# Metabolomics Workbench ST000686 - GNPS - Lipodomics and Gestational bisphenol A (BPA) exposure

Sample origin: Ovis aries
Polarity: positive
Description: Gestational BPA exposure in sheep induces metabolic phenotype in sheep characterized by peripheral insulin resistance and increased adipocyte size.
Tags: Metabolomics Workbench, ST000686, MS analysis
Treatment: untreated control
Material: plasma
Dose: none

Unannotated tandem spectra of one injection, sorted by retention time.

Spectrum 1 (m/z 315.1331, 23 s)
150.976 ... 100; 114.893 ... 41; 274.929 ... 24; 112.895 ... 19; 116.890 ... 14; 233.108 ... 14; 269.126 ... 10; 273.120 ... 10; 135.001 ... 9; 232.805 ... 8; 233.051 ... 8; 232.975 ... 7; 256.851 ... 7; 233.075 ... 7

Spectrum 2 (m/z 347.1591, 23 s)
166.950 ... 100; 114.892 ... 21; 112.895 ... 18; 248.950 ... 16; 264.923 ... 15; 270.827 ... 12; 136.940 ... 11; 116.890 ... 8; 265.026 ... 7; 218.943 ... 7; 182.964 ... 6; 151.949 ... 6; 248.782 ... 6; 264.963 ... 5

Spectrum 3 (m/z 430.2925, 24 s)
234.916 ... 100; 136.939 ... 88; 332.892 ... 86; 112.895 ... 14; 412.286 ... 12; 290.904 ... 7; 250.030 ... 5; 272.824 ... 4; 114.892 ... 3; 166.949 ... 3; 294.879 ... 2; 208.015 ... 2; 332.123 ... 2; 331.959 ... 2

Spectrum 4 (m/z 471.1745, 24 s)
136.939 ... 100; 218.941 ... 63; 290.904 ... 53; 411.131 ... 8; 372.905 ... 6; 150.976 ... 6; 166.946 ... 6; 307.071 ... 5; 234.918 ... 5; 291.917 ... 5; 112.894 ... 5; 389.174 ... 4; 291.072 ... 4; 307.037 ... 3

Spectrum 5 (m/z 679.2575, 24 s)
580.899 ... 100; 318.917 ... 70; 498.897 ... 68; 316.920 ... 68; 482.922 ... 61; 136.938 ... 57; 218.943 ... 41; 581.902 ... 41; 300.945 ... 35; 679.260 ... 35; 236.915 ... 34; 302.943 ... 33; 234.916 ... 31; 220.940 ... 30

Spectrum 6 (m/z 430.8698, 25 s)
234.916 ... 100; 136.940 ... 93; 332.893 ... 64; 430.868 ... 7

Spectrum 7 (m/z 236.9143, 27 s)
138.938 ... 100; 136.940 ... 46; 236.913 ... 11; 176.873 ... 2

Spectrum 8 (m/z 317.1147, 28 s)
136.940 ... 100; 218.943 ... 39; 234.917 ... 15; 317.116 ... 12; 137.943 ... 1

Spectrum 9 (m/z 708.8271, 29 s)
453.169 ... 100; 512.873 ... 71; 610.848 ... 69; 316.920 ... 69; 234.917 ... 65; 176.874 ... 51; 332.894 ... 49; 611.103 ... 46; 611.006 ... 44; 649.183 ... 43; 414.895 ... 42; 136.940 ... 35; 513.010 ... 32; 708.835 ... 28

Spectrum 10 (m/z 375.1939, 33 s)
375.191 ... 100; 315.196 ... 21; 358.211 ... 15; 247.167 ... 8; 277.088 ... 7; 340.253 ... 7; 308.190 ... 7; 357.167 ... 6; 276.899 ... 5; 176.875 ... 4; 217.117 ... 3; 149.060 ... 2; 81.068 ... 2; 94.930 ... 1

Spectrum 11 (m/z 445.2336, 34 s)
445.228 ... 100; 437.189 ... 59; 59.063 ... 26; 224.106 ... 13; 194.117 ... 12; 427.320 ... 6; 59.075 ... 5; 363.185 ... 4; 252.101 ... 2

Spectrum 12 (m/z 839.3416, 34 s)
453.166 ... 100; 425.135 ... 25; 839.330 ... 11

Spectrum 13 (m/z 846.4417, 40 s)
415.211 ... 100; 432.237 ... 51; 846.441 ... 21; 119.085 ... 14; 281.137 ... 7; 135.080 ... 4; 295.117 ... 2; 397.200 ... 2

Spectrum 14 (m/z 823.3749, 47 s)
437.193 ... 100; 823.378 ... 36; 409.174 ... 13

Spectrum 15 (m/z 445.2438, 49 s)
445.245 ... 100; 59.062 ... 30; 367.192 ... 12; 385.203 ... 9; 325.203 ... 3; 427.322 ... 2; 308.265 ... 2; 409.303 ... 2; 251.177 ... 2; 385.072 ... 1; 119.085 ... 1; 120.086 ... 1; 429.216 ... 1; 202.963 ... 1

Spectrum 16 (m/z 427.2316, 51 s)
427.235 ... 100; 59.062 ... 33; 119.086 ... 7; 410.317 ... 6; 391.318 ... 5; 409.310 ... 5; 177.110 ... 4; 344.983 ... 3; 262.982 ... 3; 365.201 ... 3; 283.176 ... 2; 345.237 ... 2; 325.275 ... 2; 345.211 ... 2

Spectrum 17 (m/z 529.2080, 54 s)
473.146 ... 100; 529.208 ... 41; 409.174 ... 20

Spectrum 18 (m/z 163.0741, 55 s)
105.034 ... 100; 163.075 ... 67; 77.040 ... 56; 53.041 ... 8; 51.026 ... 6; 50.019 ... 2; 81.036 ... 1

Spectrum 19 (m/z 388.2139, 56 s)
371.198 ... 100; 388.212 ... 80; 315.135 ... 48; 371.277 ... 16; 175.014 ... 15; 371.316 ... 14; 129.055 ... 12; 163.074 ... 12; 231.079 ... 11; 328.081 ... 10; 321.238 ... 9; 332.131 ... 8; 353.266 ... 8; 259.068 ... 5

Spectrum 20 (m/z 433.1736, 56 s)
416.214 ... 100; 119.085 ... 91; 433.175 ... 50; 120.089 ... 32; 135.080 ... 22; 136.084 ... 14; 282.141 ... 13; 133.065 ... 11; 281.139 ... 9; 134.067 ... 5; 147.063 ... 3; 107.086 ... 3; 398.200 ... 3; 115.054 ... 3

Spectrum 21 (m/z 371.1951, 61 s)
315.136 ... 100; 371.198 ... 82; 175.013 ... 44; 59.062 ... 39; 129.054 ... 9; 259.072 ... 9; 157.098 ... 9; 353.264 ... 8; 268.260 ... 8; 231.076 ... 6; 185.129 ... 5; 133.065 ... 5; 145.101 ... 5; 229.062 ... 4

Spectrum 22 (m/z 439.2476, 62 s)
119.085 ... 100; 439.247 ... 57; 261.111 ... 40; 133.063 ... 11; 421.305 ... 7; 305.171 ... 6; 240.154 ... 4; 263.127 ... 4; 111.042 ... 4; 386.311 ... 3; 135.078 ... 3; 281.217 ... 2; 115.055 ... 2; 421.253 ... 2

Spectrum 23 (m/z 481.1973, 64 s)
481.198 ... 100; 425.111 ... 34; 195.041 ... 19; 421.195 ... 11; 165.032 ... 8; 313.118 ... 6; 369.046 ... 6; 421.218 ... 3; 425.144 ... 3; 421.281 ... 3; 175.015 ... 3; 393.219 ... 2; 184.067 ... 2; 283.106 ... 2

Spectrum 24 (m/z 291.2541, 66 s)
273.218 ... 100; 273.124 ... 75; 135.079 ... 70; 133.064 ... 61; 243.248 ... 47; 105.074 ... 47; 151.088 ... 37; 55.060 ... 34; 95.049 ... 29; 91.054 ... 29; 151.097 ... 28

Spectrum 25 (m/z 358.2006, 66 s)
358.200 ... 100; 256.963 ... 100; 341.093 ... 71; 313.142 ... 38; 274.973 ... 31; 149.023 ... 27; 309.243 ... 26; 205.085 ... 24; 298.949 ... 24; 281.209 ... 18; 221.112 ... 16; 309.206 ... 16; 316.975 ... 15; 341.300 ... 14

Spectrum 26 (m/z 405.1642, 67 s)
405.165 ... 100; 349.097 ... 25; 293.030 ... 15; 337.179 ... 12; 133.063 ... 11; 345.240 ... 8; 175.016 ... 6; 319.186 ... 5; 159.118 ... 4; 361.003 ... 4; 55.056 ... 3; 388.304 ... 3; 157.098 ... 3; 344.979 ... 3

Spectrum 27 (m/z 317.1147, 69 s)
317.115 ... 100; 256.965 ... 30; 300.259 ... 26; 282.251 ... 23; 246.224 ... 7; 274.975 ... 6; 196.917 ... 4; 98.975 ... 4; 264.239 ... 3; 300.201 ... 3; 256.258 ... 3; 84.090 ... 2; 81.076 ... 2; 152.153 ... 2

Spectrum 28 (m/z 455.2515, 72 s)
455.246 ... 100; 366.322 ... 73; 59.062 ... 56; 384.336 ... 48; 119.084 ... 43; 402.346 ... 18; 337.188 ... 7; 395.204 ... 6; 373.162 ... 6; 335.145 ... 5; 128.953 ... 4; 228.180 ... 4; 145.106 ... 4; 297.177 ... 3

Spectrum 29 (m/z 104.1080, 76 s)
104.107 ... 100; 60.083 ... 37; 58.068 ... 28; 64.018 ... 4; 59.074 ... 2

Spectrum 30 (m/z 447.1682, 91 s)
447.170 ... 100; 267.163 ... 36; 285.174 ... 22; 327.185 ... 17; 391.107 ... 10; 345.197 ... 8; 259.013 ... 8; 223.053 ... 7; 335.178 ... 6; 327.217 ... 6; 335.043 ... 5; 303.185 ... 4; 147.115 ... 3; 177.030 ... 3

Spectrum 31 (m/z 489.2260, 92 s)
489.228 ... 100; 105.070 ... 44; 430.239 ... 18; 369.163 ... 16; 249.111 ... 8; 119.048 ... 7; 445.155 ... 4; 406.977 ... 4; 293.103 ... 4; 387.168 ... 4; 119.083 ... 3; 104.110 ... 2; 74.099 ... 2; 69.031 ... 1

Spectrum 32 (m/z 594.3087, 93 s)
594.307 ... 100; 535.268 ... 20; 534.283 ... 14; 478.261 ... 6; 104.108 ... 6; 419.186 ... 4; 475.211 ... 3; 431.184 ... 3; 162.946 ... 2; 518.326 ... 2; 449.195 ... 1; 236.985 ... 1; 146.982 ... 1; 411.275 ... 1

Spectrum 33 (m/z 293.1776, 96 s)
293.177 ... 100; 133.063 ... 6; 275.232 ... 5; 237.111 ... 3; 110.975 ... 3; 71.954 ... 2; 67.057 ... 2; 124.990 ... 1; 121.102 ... 1

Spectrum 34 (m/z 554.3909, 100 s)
496.340 ... 100; 184.072 ... 18; 554.391 ... 11; 478.327 ... 9; 459.249 ... 4; 313.275 ... 3; 104.106 ... 3; 518.371 ... 2

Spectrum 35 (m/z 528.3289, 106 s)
528.321 ... 100; 469.289 ... 52; 104.107 ... 14; 339.288 ... 11; 478.328 ... 6; 498.783 ... 6; 504.344 ... 5; 425.262 ... 4; 345.297 ... 3; 161.017 ... 2; 86.097 ... 2; 240.098 ... 2; 184.072 ... 2; 457.202 ... 2

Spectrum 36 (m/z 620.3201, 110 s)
620.323 ... 100; 560.303 ... 15; 504.275 ... 9; 104.107 ... 4; 457.200 ... 4; 445.203 ... 3; 321.209 ... 3; 501.228 ... 3; 475.212 ... 2; 465.181 ... 1; 184.073 ... 1; 162.945 ... 1; 544.343 ... 1; 236.983 ... 1

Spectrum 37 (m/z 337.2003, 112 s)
151.095 ... 100; 319.195 ... 84; 320.287 ... 79; 152.099 ... 47; 89.061 ... 30; 253.071 ... 17; 170.996 ... 17; 133.085 ... 14; 216.947 ... 13; 90.065 ... 12; 221.085 ... 11; 319.259 ... 11; 305.250 ... 11; 59.062 ... 9

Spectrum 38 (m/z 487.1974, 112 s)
487.201 ... 100; 219.054 ... 18; 353.130 ... 9; 427.269 ... 1; 444.281 ... 1; 427.198 ... 1

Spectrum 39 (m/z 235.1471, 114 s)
220.124 ... 100; 235.147 ... 49; 205.099 ... 39; 179.107 ... 17; 219.117 ... 14; 57.073 ... 6; 190.077 ... 5; 123.047 ... 5; 189.070 ... 4; 218.104 ... 3; 203.084 ... 2; 81.072 ... 2; 220.185 ... 2; 204.092 ... 2

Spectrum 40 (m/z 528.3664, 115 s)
528.363 ... 100; 469.290 ... 39; 328.205 ... 10; 329.207 ... 10; 487.201 ... 7; 104.106 ... 5; 511.407 ... 5; 425.266 ... 4; 133.085 ... 3; 327.204 ... 3; 339.288 ... 3; 161.018 ... 2; 89.059 ... 2; 345.295 ... 2

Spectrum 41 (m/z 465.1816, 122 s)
465.180 ... 100; 259.012 ... 50; 213.051 ... 41; 195.041 ... 14; 283.176 ... 9; 113.000 ... 9; 409.119 ... 7; 147.020 ... 6; 447.164 ... 6; 165.028 ... 4; 117.011 ... 4; 129.010 ... 3; 229.002 ... 3; 448.234 ... 2

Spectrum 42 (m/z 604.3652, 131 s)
604.360 ... 100; 546.347 ... 16; 74.097 ... 12; 487.280 ... 10; 341.304 ... 4; 531.270 ... 4; 386.167 ... 3; 531.292 ... 3; 368.160 ... 2; 119.083 ... 2; 146.979 ... 1; 544.344 ... 1; 485.258 ... 1; 219.174 ... 1

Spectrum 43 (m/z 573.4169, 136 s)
573.416 ... 100; 453.184 ... 20; 471.194 ... 9; 513.244 ... 2; 261.042 ... 2; 532.168 ... 2; 513.214 ... 1; 555.434 ... 1; 571.548 ... 1; 184.071 ... 1; 451.720 ... 1; 571.568 ... 1; 317.183 ... 1; 513.113 ... 1

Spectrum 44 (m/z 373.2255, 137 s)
295.194 ... 100; 284.268 ... 80; 313.207 ... 61; 235.146 ... 22; 338.272 ... 21; 283.261 ... 15; 264.240 ... 15; 83.086 ... 12; 244.882 ... 11; 172.991 ... 9; 356.109 ... 8; 220.124 ... 7; 57.073 ... 5; 356.278 ... 4

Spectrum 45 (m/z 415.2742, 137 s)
295.194 ... 100; 313.204 ... 33; 355.215 ... 14; 119.085 ... 6; 331.215 ... 5; 355.252 ... 4; 373.227 ... 4; 294.260 ... 1; 373.259 ... 1

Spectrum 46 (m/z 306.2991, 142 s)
107.070 ... 100; 289.270 ... 49; 89.062 ... 22; 289.201 ... 9; 306.295 ... 7; 133.067 ... 7; 289.219 ... 7; 71.087 ... 6; 57.080 ... 6; 57.071 ... 5; 271.151 ... 4; 219.173 ... 4; 251.049 ... 2

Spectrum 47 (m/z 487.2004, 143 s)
487.200 ... 100; 219.053 ... 10; 353.125 ... 5; 341.303 ... 4; 325.240 ... 3; 146.982 ... 3; 307.236 ... 2; 341.323 ... 2; 367.288 ... 1; 149.024 ... 1; 367.246 ... 1; 157.063 ... 1; 273.209 ... 1

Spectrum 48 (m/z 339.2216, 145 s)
321.210 ... 100; 339.219 ... 36; 171.003 ... 6; 307.260 ... 3; 183.138 ... 3; 185.010 ... 2; 71.960 ... 2; 279.229 ... 2; 133.096 ... 1; 56.968 ... 1; 114.956 ... 1; 95.089 ... 1; 303.271 ... 1

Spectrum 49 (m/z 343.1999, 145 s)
343.198 ... 100; 302.139 ... 33; 327.073 ... 31; 325.201 ... 14; 163.074 ... 13; 174.990 ... 12; 251.000 ... 11; 283.259 ... 10; 301.137 ... 9; 104.109 ... 6; 60.083 ... 4; 125.095 ... 3; 265.251 ... 2; 240.235 ... 2

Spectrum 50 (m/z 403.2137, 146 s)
403.213 ... 100; 321.208 ... 49; 343.200 ... 11; 339.221 ... 5; 284.262 ... 5; 321.232 ... 3; 185.080 ... 3; 362.228 ... 2; 283.267 ... 2; 343.226 ... 2; 354.297 ... 1; 129.055 ... 1; 111.115 ... 1

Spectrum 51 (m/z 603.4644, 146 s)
321.208 ... 100; 603.463 ... 79; 339.220 ... 28; 546.354 ... 4; 487.276 ... 3; 320.181 ... 3; 545.401 ... 2; 262.047 ... 2; 342.312 ... 2; 263.047 ... 1

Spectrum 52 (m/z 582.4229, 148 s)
524.372 ... 100; 184.073 ... 13; 582.422 ... 10; 441.764 ... 10; 506.362 ... 6; 104.107 ... 2; 300.291 ... 2; 341.304 ... 1

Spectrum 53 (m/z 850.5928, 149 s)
850.593 ... 100; 546.354 ... 69; 465.236 ... 19; 487.282 ... 16; 568.337 ... 8; 844.568 ... 2; 104.107 ... 1; 509.264 ... 1; 463.768 ... 1; 562.325 ... 1

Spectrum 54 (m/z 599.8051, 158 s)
599.812 ... 100; 219.171 ... 29; 583.243 ... 29; 527.180 ... 13; 526.188 ... 7; 147.116 ... 5; 236.176 ... 4; 104.109 ... 4; 470.123 ... 3; 459.244 ... 3; 86.098 ... 2; 430.166 ... 1; 184.074 ... 1

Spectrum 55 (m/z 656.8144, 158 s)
640.314 ... 100; 637.304 ... 96; 581.242 ... 34; 584.252 ... 34; 639.312 ... 30; 583.250 ... 24; 638.308 ... 22; 656.809 ... 19; 654.331 ... 12; 582.245 ... 10; 525.180 ... 7; 527.186 ... 6; 528.189 ... 6; 526.182 ... 4

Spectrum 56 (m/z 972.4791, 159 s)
637.305 ... 100; 654.331 ... 28; 638.308 ... 20; 972.481 ... 15; 581.242 ... 13; 655.334 ... 5; 582.245 ... 2; 525.180 ... 2

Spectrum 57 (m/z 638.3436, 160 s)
582.246 ... 100; 526.184 ... 36; 581.243 ... 27; 525.181 ... 16; 337.024 ... 11; 393.087 ... 11; 394.090 ... 9; 470.122 ... 7; 338.028 ... 7; 469.118 ... 4; 636.255 ... 3; 239.046 ... 2; 147.116 ... 1; 580.373 ... 1

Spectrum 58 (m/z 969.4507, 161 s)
969.451 ... 100; 659.287 ... 53; 643.314 ... 14; 651.300 ... 14; 660.289 ... 12; 661.323 ... 8; 651.801 ... 5; 644.321 ... 3; 966.323 ... 1; 642.320 ... 1; 966.835 ... 1

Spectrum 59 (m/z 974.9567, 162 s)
637.305 ... 100; 659.287 ... 77; 974.957 ... 65; 638.308 ... 19; 654.330 ... 15; 581.241 ... 15; 660.291 ... 13; 655.336 ... 3; 966.446 ... 3; 966.950 ... 3; 582.244 ... 2; 525.178 ... 2; 639.310 ... 1

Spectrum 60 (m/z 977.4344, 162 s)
659.287 ... 100; 977.438 ... 68; 660.291 ... 20; 659.787 ... 3

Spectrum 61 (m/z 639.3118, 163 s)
639.312 ... 100; 583.250 ... 63; 527.187 ... 17; 582.247 ... 16; 526.184 ... 8; 395.092 ... 3; 337.024 ... 3; 338.027 ... 3; 394.090 ... 3; 471.124 ... 3; 339.029 ... 2; 393.086 ... 2; 470.122 ... 2; 525.181 ... 2

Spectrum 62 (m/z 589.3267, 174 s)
589.326 ... 100; 59.062 ... 36; 529.139 ... 1; 587.460 ... 1; 309.205 ... 1; 425.171 ... 1; 531.274 ... 1

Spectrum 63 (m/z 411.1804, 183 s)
411.180 ... 100; 133.064 ... 93; 329.245 ... 38; 215.105 ... 13; 105.071 ... 12; 277.104 ... 12; 379.319 ... 11; 135.079 ... 10; 351.287 ... 10; 107.086 ... 8; 361.273 ... 7; 361.302 ... 7; 151.078 ... 6; 393.187 ... 5

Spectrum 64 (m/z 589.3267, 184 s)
589.328 ... 100; 59.062 ... 46; 309.204 ... 5; 531.274 ... 3; 59.083 ... 1; 529.247 ... 1

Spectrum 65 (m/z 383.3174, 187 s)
323.225 ... 100; 341.235 ... 33; 383.321 ... 14; 301.140 ... 5; 359.246 ... 3

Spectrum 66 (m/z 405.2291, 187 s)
405.228 ... 100; 323.225 ... 50; 341.237 ... 17; 345.215 ... 6; 364.249 ... 3; 359.247 ... 2; 363.220 ... 1; 345.300 ... 1; 326.884 ... 1; 387.324 ... 1; 327.288 ... 1; 322.189 ... 1; 382.259 ... 1

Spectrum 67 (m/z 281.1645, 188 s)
151.028 ... 100; 150.026 ... 77; 149.022 ... 66; 207.092 ... 24; 121.028 ... 15; 206.089 ... 7; 123.035 ... 5; 281.169 ... 3; 263.235 ... 2; 169.100 ... 2; 83.048 ... 2; 122.036 ... 2; 239.153 ... 2; 151.142 ... 1

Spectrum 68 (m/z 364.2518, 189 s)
323.226 ... 100; 341.236 ... 38; 329.295 ... 34; 347.307 ... 24; 255.259 ... 6; 364.247 ... 5; 359.247 ... 4; 254.255 ... 4; 322.196 ... 4; 347.232 ... 3; 123.116 ... 2; 151.095 ... 2; 268.261 ... 2; 57.074 ... 2

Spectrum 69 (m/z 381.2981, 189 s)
381.298 ... 100; 323.225 ... 20; 341.236 ... 7; 363.324 ... 6; 321.214 ... 6; 341.250 ... 3; 359.250 ... 3; 237.171 ... 2; 95.084 ... 1; 327.295 ... 1; 109.098 ... 1; 363.146 ... 1; 349.306 ... 1; 349.328 ... 1

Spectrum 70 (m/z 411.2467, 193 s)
351.308 ... 100; 329.242 ... 58; 411.247 ... 45; 393.337 ... 2; 184.076 ... 2; 104.996 ... 1; 350.189 ... 1; 379.320 ... 1; 351.344 ... 1; 350.309 ... 1; 347.291 ... 1; 333.291 ... 1; 133.065 ... 1

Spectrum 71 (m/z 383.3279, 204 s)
383.328 ... 100; 323.225 ... 71; 301.141 ... 36; 341.237 ... 19; 365.314 ... 4; 323.294 ... 3; 284.292 ... 3; 359.247 ... 3; 100.113 ... 2; 365.337 ... 2; 351.287 ... 2; 324.236 ... 2; 322.992 ... 2; 213.176 ... 1

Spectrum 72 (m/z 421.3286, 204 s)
421.328 ... 100; 386.333 ... 20; 404.348 ... 11; 338.966 ... 8; 257.001 ... 6; 169.025 ... 6; 403.354 ... 4; 326.043 ... 4; 275.011 ... 3; 389.302 ... 3; 314.004 ... 3; 257.033 ... 2; 256.956 ... 2; 403.279 ... 2

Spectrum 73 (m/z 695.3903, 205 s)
695.392 ... 100; 59.061 ... 23; 637.339 ... 5; 580.533 ... 1; 693.132 ... 1

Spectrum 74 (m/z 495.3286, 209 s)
495.330 ... 100; 413.266 ... 40; 374.931 ... 4; 374.950 ... 4; 459.345 ... 2

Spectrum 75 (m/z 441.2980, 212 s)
441.296 ... 100; 321.209 ... 23; 380.948 ... 17; 423.327 ... 13; 339.217 ... 4; 323.228 ... 3; 298.948 ... 3; 377.307 ... 2; 184.070 ... 1; 161.130 ... 1; 57.073 ... 1

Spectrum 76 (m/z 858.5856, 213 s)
858.584 ... 100; 840.571 ... 23; 184.072 ... 13; 822.571 ... 2; 799.449 ... 1; 799.477 ... 1; 776.469 ... 1; 675.457 ... 1; 640.296 ... 1

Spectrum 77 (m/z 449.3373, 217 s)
59.062 ... 100; 449.332 ... 90; 149.022 ... 29; 431.352 ... 6; 403.396 ... 4; 113.060 ... 3; 417.331 ... 3; 399.365 ... 3; 431.383 ... 2; 413.306 ... 2; 373.341 ... 2; 365.097 ... 2; 414.335 ... 2; 275.236 ... 2

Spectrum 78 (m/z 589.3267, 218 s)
589.326 ... 100; 59.062 ... 18; 426.339 ... 5; 529.464 ... 4; 553.452 ... 3; 572.429 ... 2; 528.904 ... 2; 547.211 ... 2; 383.311 ... 1; 119.086 ... 1

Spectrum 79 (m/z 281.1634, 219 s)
151.027 ... 100; 150.026 ... 64; 149.023 ... 57; 281.164 ... 21; 207.089 ... 17; 123.032 ... 12; 206.088 ... 7; 180.976 ... 6; 121.031 ... 4; 221.146 ... 3; 205.086 ... 3; 122.033 ... 3; 97.102 ... 2; 91.056 ... 2

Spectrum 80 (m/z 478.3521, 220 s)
88.113 ... 100; 88.077 ... 43; 478.353 ... 40; 391.283 ... 5; 149.024 ... 1

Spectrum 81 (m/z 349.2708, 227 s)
349.270 ... 100; 332.934 ... 2; 69.074 ... 2; 149.022 ... 1; 81.071 ... 1; 289.003 ... 1; 287.896 ... 1; 128.954 ... 1; 286.888 ... 1; 244.880 ... 1; 331.254 ... 1; 314.921 ... 1; 67.059 ... 1; 181.158 ... 1

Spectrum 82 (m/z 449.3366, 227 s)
59.062 ... 100; 389.341 ... 7; 431.305 ... 5; 417.335 ... 3; 431.391 ... 3; 95.085 ... 3; 389.250 ... 3; 431.409 ... 2; 417.355 ... 2; 403.392 ... 2; 393.188 ... 2; 391.349 ... 2; 135.116 ... 1; 373.274 ... 1

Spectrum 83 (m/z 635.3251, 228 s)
635.325 ... 100; 579.264 ... 21; 523.200 ... 20; 467.136 ... 8; 219.173 ... 6; 163.111 ... 2; 335.178 ... 2; 223.048 ... 2; 241.194 ... 2; 575.174 ... 2; 279.113 ... 2; 271.205 ... 1; 215.143 ... 1; 411.073 ... 1

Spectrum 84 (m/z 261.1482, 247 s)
98.975 ... 100; 141.006 ... 75; 140.004 ... 31; 140.000 ... 25; 99.978 ... 24; 160.035 ... 17; 158.995 ... 17; 159.997 ... 15; 159.003 ... 12; 159.030 ... 10; 178.044 ... 4; 71.957 ... 3

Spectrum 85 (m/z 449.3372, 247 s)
59.062 ... 100; 449.335 ... 44; 414.291 ... 4; 431.316 ... 2; 431.354 ... 2; 59.087 ... 1

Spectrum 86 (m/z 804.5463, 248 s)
804.551 ... 100; 414.268 ... 59; 413.264 ... 52; 184.072 ... 11; 801.999 ... 1; 302.144 ... 1; 59.066 ... 1

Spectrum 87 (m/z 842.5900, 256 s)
824.578 ... 100; 842.588 ... 87; 806.567 ... 69; 184.072 ... 31; 674.437 ... 15

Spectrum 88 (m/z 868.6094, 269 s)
868.600 ... 100; 850.591 ... 75; 832.581 ... 33; 184.072 ... 24; 809.474 ... 7; 685.475 ... 3; 829.905 ... 1; 185.074 ... 1; 851.049 ... 1; 837.643 ... 1

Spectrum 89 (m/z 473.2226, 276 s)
417.158 ... 100; 473.221 ... 45; 147.020 ... 12; 361.096 ... 9; 361.192 ... 7; 165.030 ... 5; 305.032 ... 5; 229.000 ... 4; 147.115 ... 4; 210.990 ... 4; 305.129 ... 2; 117.009 ... 2; 417.255 ... 2; 387.146 ... 2

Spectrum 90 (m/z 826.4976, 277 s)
808.575 ... 100; 826.496 ... 60; 184.072 ... 28; 185.076 ... 5; 608.325 ... 3; 186.076 ... 2; 807.584 ... 2; 806.571 ... 2; 780.556 ... 1; 261.144 ... 1; 390.164 ... 1; 767.519 ... 1

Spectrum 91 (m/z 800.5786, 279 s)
782.569 ... 100; 800.580 ... 56; 184.073 ... 29; 643.289 ... 1
